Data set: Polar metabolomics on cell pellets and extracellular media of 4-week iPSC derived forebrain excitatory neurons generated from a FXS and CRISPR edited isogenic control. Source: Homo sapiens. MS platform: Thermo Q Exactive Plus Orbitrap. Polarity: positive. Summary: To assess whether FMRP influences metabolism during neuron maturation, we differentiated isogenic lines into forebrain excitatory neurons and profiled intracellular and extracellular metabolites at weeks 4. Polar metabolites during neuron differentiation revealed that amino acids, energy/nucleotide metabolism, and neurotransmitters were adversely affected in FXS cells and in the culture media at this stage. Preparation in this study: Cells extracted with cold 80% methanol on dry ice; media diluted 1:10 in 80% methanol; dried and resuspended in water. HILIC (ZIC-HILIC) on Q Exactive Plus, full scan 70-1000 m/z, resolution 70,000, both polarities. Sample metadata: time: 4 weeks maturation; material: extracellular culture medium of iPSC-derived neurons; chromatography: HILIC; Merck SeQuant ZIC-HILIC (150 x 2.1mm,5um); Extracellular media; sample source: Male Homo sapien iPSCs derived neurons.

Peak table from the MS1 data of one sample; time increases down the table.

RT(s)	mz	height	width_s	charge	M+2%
535	240.033	7.2e4	20	-	-
535	112.040	6.3e4	22	-	-
535	164.930	5.7e4	19	-	-
535	258.031	5.4e4	16	-	-
535	260.077	5.4e4	7	-	-
535	82.014	5.2e4	38	-	-
535	212.033	4.9e4	10	-	-
535	194.154	4.8e4	10	-	-
535	201.044	4.6e4	17	-	-
536	139.018	6.1e5	66	-	-
536	278.087	4.0e5	10	-	-
536	318.080	1.9e5	10	-	-
536	119.086	9.2e4	84	-	-
536	428.037	7.5e4	12	-	-
536	168.946	7.4e4	19	-	-
536	110.097	6.9e4	42	-	-
536	313.176	6.7e4	17	-	-
536	202.922	5.3e4	19	-	-
536	362.043	5.2e4	9	-	-
536	164.093	4.5e4	16	-	-
536	284.331	4.4e4	25	-	-
538	298.101	2.9e5	10	-	-
538	340.061	1.7e5	9	-	-
538	216.015	1.2e5	26	-	-
538	218.039	9.8e4	20	-	-
538	320.083	9.0e4	10	-	-
538	126.103	6.3e4	129	-	-
538	99.067	4.9e4	49	-	-
538	157.989	4.6e4	7	-	-
538	103.055	4.2e4	17	-	-
538	212.106	4.1e4	16	-	-
538	75.058	3.8e4	12	-	-
539	141.051	8.1e4	45	-	-
539	172.072	7.8e4	17	-	-
539	234.025	7.7e4	6	-	-
539	156.991	5.7e4	39	-	-
539	342.065	5.4e4	9	-	-
539	135.117	4.3e4	10	-	-
539	445.165	3.4e4	7	-	-
541	212.043	4.0e5	10	-	-
